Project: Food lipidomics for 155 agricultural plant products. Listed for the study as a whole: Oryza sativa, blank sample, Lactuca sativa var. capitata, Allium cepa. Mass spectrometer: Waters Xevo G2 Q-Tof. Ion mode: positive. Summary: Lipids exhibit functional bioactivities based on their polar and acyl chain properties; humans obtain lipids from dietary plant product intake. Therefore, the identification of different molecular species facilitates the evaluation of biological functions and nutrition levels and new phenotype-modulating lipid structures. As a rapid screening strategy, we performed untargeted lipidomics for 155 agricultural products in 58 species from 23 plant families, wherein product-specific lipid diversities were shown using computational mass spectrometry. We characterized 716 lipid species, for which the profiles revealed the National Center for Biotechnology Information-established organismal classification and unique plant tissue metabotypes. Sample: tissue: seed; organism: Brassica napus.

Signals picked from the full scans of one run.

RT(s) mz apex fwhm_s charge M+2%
3 279.0803 3.4e2 2 - -
3 156.1200 4.0e2 1 - -
5 114.0927 4.4e2 3 - -
6 234.0540 4.2e2 2 - -
6 147.9823 4.0e2 3 - -
6 167.0296 4.4e2 3 - -
6 193.1395 4.1e2 5 - -
7 279.1569 4.1e2 5 - -
7 182.9846 3.3e2 3 - -
7 279.1685 4.6e2 5 - -
7 199.1688 3.9e2 5 - -
8 187.1240 3.8e2 2 - -
8 107.0697 3.8e2 2 - -
8 189.9657 4.0e2 1 - -
8 147.9786 3.6e2 2 - -
9 102.0940 4.4e2 2 - -
9 129.1032 8.6e2 7 - -
9 194.1181 4.2e2 2 - -
9 118.0741 3.4e2 2 - -
10 258.1143 4.0e2 2 - -
10 197.0017 3.5e2 4 - -
11 190.9551 1.6e3 3 - -
11 237.1858 5.6e2 2 - -
11 226.1812 4.6e2 2 - -
11 139.0415 4.3e2 3 - -
11 182.1882 3.5e2 2 - -
11 172.9543 3.5e2 2 - -
11 149.0266 4.6e2 2 - -
12 155.9727 4.9e2 2 - -
12 156.1175 4.9e2 3 - -
12 164.0165 4.0e2 2 - -
14 533.2582 1.8e3 5 - -
14 279.1548 7.5e2 10 - -
14 145.0492 6.8e2 8 - -
14 114.0925 4.2e2 14 - -
16 165.0931 1.5e3 7 - -
16 360.1448 1.0e3 8 - -
16 117.0919 1.0e3 8 - -
16 169.0875 9.9e2 7 - -
16 107.0714 7.7e2 8 - -
16 323.1448 7.7e2 7 - -
16 179.1286 6.7e2 7 - -
16 295.1003 6.3e2 5 - -
16 127.0399 5.9e2 7 - -
16 416.2295 5.8e2 6 - -
16 180.0984 5.6e2 8 - -
16 237.1689 3.6e2 9 - -
18 237.9302 1.9e3 4 - -
18 278.9561 1.8e3 6 - -
18 135.1026 1.7e3 7 - -
18 178.0366 1.7e3 5 - -
18 193.1232 1.6e3 7 - -
18 269.1402 1.5e3 8 - -
18 185.1173 1.5e3 8 - -
18 209.1134 8.9e2 7 - -
18 367.2117 8.8e2 6 - -
18 325.1117 7.6e2 8 - -
18 217.1070 6.1e2 9 - -
20 235.9290 1.8e3 5 - -
20 207.0651 1.6e3 7 - -
20 200.1645 1.5e3 6 - -
20 276.9559 1.5e3 6 - -
20 268.1595 1.1e3 6 - -
20 189.0668 9.4e2 8 - -
20 141.0921 7.7e2 8 - -
20 295.1926 7.5e2 9 - -
20 156.1107 6.8e2 7 - -
20 451.2621 4.0e2 4 - -
20 289.0874 3.5e2 9 - -
20 163.1340 1.9e3 10 - -
20 206.1163 1.7e3 4 - -
20 269.1777 1.1e3 6 - -
20 293.1739 9.3e2 8 - -
20 239.1618 9.2e2 10 - -
20 207.1332 7.9e2 6 - -
20 223.1320 7.8e2 8 - -
20 227.1279 7.8e2 7 - -
20 173.1179 7.2e2 5 - -
20 208.1659 5.5e2 8 - -
20 157.0511 5.5e2 3 - -
20 323.1762 5.0e2 3 - -
20 316.1049 4.2e2 4 - -
20 402.2439 3.7e2 2 - -
20 197.1583 3.4e2 4 - -
21 239.1287 5.6e2 8 - -
21 178.0903 5.2e2 5 - -
21 252.1613 4.5e2 4 - -
21 162.0550 1.7e3 4 - -
21 169.1220 1.2e3 3 - -
21 227.1690 1.0e3 4 - -
21 222.1110 7.7e2 5 - -
21 255.1582 7.4e2 2 - -
21 279.1588 6.6e2 6 - -
21 101.0592 5.3e2 5 - -
21 191.0472 4.0e2 3 - -
21 181.1179 3.3e2 2 - -
22 269.1326 8.7e2 4 - -
22 213.1475 5.4e2 6 - -
22 335.2212 4.2e2 6 - -
22 264.1571 4.1e2 4 - -
